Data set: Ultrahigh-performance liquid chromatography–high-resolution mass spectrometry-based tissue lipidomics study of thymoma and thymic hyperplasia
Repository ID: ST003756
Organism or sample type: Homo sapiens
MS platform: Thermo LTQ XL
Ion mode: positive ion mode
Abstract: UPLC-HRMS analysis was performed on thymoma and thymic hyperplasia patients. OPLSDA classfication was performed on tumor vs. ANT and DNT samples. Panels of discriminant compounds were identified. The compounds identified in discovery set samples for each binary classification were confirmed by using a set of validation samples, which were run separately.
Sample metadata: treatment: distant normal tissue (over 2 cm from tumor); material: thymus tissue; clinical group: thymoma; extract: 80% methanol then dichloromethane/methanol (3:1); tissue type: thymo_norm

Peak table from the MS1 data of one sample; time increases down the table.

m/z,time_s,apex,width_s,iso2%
314.341,47,7.4e4,6,-
518.322,47,7.1e4,5,-
366.299,47,5.8e4,9,-
443.672,47,3.4e4,6,-
532.382,47,2.7e4,5,-
576.408,47,1.8e4,5,-
672.480,47,1.6e4,5,-
620.433,47,1.3e4,6,-
103.122,47,1.0e4,7,-
184.169,47,9.0e3,6,-
708.486,47,7.8e3,5,-
296.258,48,7.7e4,6,-
488.356,48,6.0e4,4,-
324.216,48,5.3e4,5,-
316.320,48,5.1e4,5,-
411.357,48,3.9e4,7,-
341.316,48,3.6e4,5,-
332.294,48,2.9e4,5,-
522.414,48,2.3e4,6,-
429.367,48,2.0e4,6,-
522.280,48,2.0e4,5,-
395.362,48,1.9e4,5,-
322.273,48,1.8e4,6,-
343.331,48,1.4e4,6,-
398.361,48,1.3e4,5,-
358.330,48,1.3e4,6,-
205.086,48,1.3e4,4,-
375.357,48,1.2e4,4,-
440.357,48,1.2e4,4,-
428.335,48,1.2e4,4,-
270.243,48,1.0e4,5,-
314.268,48,9.8e3,6,-
344.315,48,8.6e3,6,-
886.334,48,7.3e3,10,-
352.247,48,4.8e3,4,-
413.373,49,6.9e4,6,-
372.346,49,6.6e4,5,-
356.279,49,5.8e4,5,-
568.337,49,5.4e4,6,-
354.336,49,4.7e4,5,-
389.111,49,4.4e4,4,-
468.307,49,4.2e4,6,-
450.283,49,3.5e4,6,-
800.341,49,2.8e4,6,-
406.137,49,2.0e4,5,-
417.404,49,1.9e4,4,-
384.309,49,1.8e4,15,-
418.351,49,1.3e4,5,-
588.474,49,1.3e4,4,-
489.193,49,1.3e4,13,-
634.448,49,1.2e4,6,-
396.331,49,1.1e4,7,-
484.383,49,1.1e4,6,-
371.362,49,9.9e3,12,-
890.368,49,8.5e3,13,-
722.503,49,8.4e3,4,-
461.289,49,6.7e3,6,-
369.346,49,6.2e3,7,-
298.274,50,5.7e4,5,-
424.304,50,2.7e4,6,-
1027.574,50,2.5e4,4,-
390.320,50,2.1e4,4,-
1045.622,50,1.9e4,5,-
396.273,50,1.7e4,6,-
977.557,50,1.4e4,7,-
524.273,50,1.3e4,6,-
462.413,50,1.1e4,6,-
125.107,50,9.8e3,10,-
308.294,50,8.6e3,4,-
379.247,51,6.8e4,5,-
342.372,51,4.2e4,6,-
570.353,51,4.0e4,4,-
521.356,51,1.5e4,4,-
546.397,51,1.4e4,5,-
337.273,51,1.4e4,7,-
548.332,51,1.2e4,4,-
572.253,51,1.1e4,6,-
929.560,51,9.5e3,6,-
590.423,51,9.5e3,6,-
953.559,51,8.0e3,4,-
125.575,51,7.1e3,4,-
390.297,51,5.5e3,5,-
298.347,52,5.2e4,4,-
1021.624,52,4.7e4,5,20
1005.591,52,4.0e4,5,-
350.304,52,3.2e4,9,-
445.688,52,1.9e4,6,-
287.221,52,1.9e4,5,-
308.279,52,1.3e4,8,-
482.322,52,1.3e4,5,-
304.248,52,1.2e4,5,-
566.438,52,1.1e4,6,-
891.373,52,6.2e3,6,-
444.403,53,4.5e4,5,-
502.273,53,4.4e4,6,-
548.254,53,3.6e4,7,-
808.568,53,3.3e4,4,-
106.177,53,2.6e4,3,-
432.295,53,2.3e4,4,-
119.574,53,2.0e4,6,-
506.285,53,2.0e4,4,-
520.302,53,1.8e4,5,-
520.263,53,1.3e4,6,-
1028.617,53,1.2e4,5,-
530.285,53,1.2e4,5,-
429.280,53,1.1e4,5,-
594.469,53,8.8e3,10,-
530.157,53,8.1e3,5,-
1111.640,53,5.2e3,5,-
814.615,54,8.1e4,4,-
546.352,54,6.2e4,5,-
644.490,54,1.9e4,5,-
688.517,54,1.3e4,6,-
548.297,54,1.2e4,6,-
562.244,54,8.4e3,6,-
618.163,54,8.1e3,12,-
196.656,54,6.3e3,16,-
530.234,54,6.1e3,11,-
508.336,54,6.0e3,6,-
577.208,54,5.9e3,5,-
198.641,54,5.2e3,9,-
978.558,54,4.9e3,8,-
315.391,54,4.8e3,15,-
962.572,54,7.9e4,4,21
991.551,54,5.9e4,4,22
840.630,54,4.5e4,4,-
320.258,54,4.4e4,4,-
770.588,54,3.5e4,4,-
478.335,54,2.8e4,5,-
524.296,54,2.6e4,7,-
273.493,54,2.3e4,9,-
125.580,54,1.7e4,6,-
794.513,54,1.5e4,14,-
335.257,54,1.3e4,4,-
303.231,54,1.1e4,6,-
463.130,54,1.1e4,5,-
458.346,54,1.1e4,5,-
884.656,54,9.9e3,5,-
198.637,54,7.7e3,12,-
916.516,54,7.4e3,4,-
588.387,54,6.2e3,7,-
524.445,54,5.9e3,9,-
507.269,55,8.0e4,5,-
838.616,55,5.2e4,5,-
820.604,55,2.5e4,7,-
726.562,55,2.0e4,4,-
480.155,55,2.0e4,4,-
860.599,55,1.6e4,5,-
348.289,55,1.5e4,7,-
132.588,55,1.3e4,5,-
198.632,55,1.1e4,13,-
786.585,55,1.0e4,6,-
758.563,55,9.5e3,5,-
241.476,55,6.1e3,11,-
576.332,55,5.9e3,10,-
125.831,55,5.8e3,4,-
190.796,55,4.1e3,5,-
558.376,56,7.4e4,5,-
836.600,56,6.7e4,4,-
512.414,56,5.8e4,5,-
674.460,56,5.0e4,5,-
312.326,56,4.3e4,7,-
556.440,56,3.8e4,6,-
353.351,56,3.7e4,5,-
553.325,56,3.0e4,5,-
600.465,56,2.2e4,6,-
658.507,56,2.1e4,6,-
858.580,56,2.0e4,5,-
796.603,56,1.9e4,4,-
999.633,56,1.8e4,9,-
973.620,56,1.7e4,5,-
516.330,56,1.6e4,6,-
242.284,56,1.5e4,5,-
572.368,56,1.3e4,6,-
526.408,56,1.1e4,4,-
558.340,56,1.0e4,6,-
429.290,56,1.0e4,5,-
556.361,56,9.3e3,5,-
543.340,56,7.6e3,5,-
702.533,56,7.1e3,5,-
486.277,56,5.8e3,7,-
314.268,56,4.2e3,11,-
468.388,57,7.9e4,5,-
1006.635,57,6.9e4,4,18
784.568,57,6.5e4,5,-
810.584,57,4.6e4,5,-
344.315,57,3.2e4,5,-
196.734,57,2.5e4,7,-
958.590,57,1.7e4,11,-
758.552,57,1.4e4,7,-
278.247,57,1.1e4,5,-
703.632,57,7.6e3,4,-
388.341,57,6.2e3,6,-
386.361,57,5.2e3,4,-
228.149,57,5.1e3,12,-
570.455,58,4.5e4,6,-
614.480,58,2.4e4,6,-
480.286,58,1.7e4,7,-
344.351,58,1.4e4,5,-
376.317,58,1.4e4,5,-
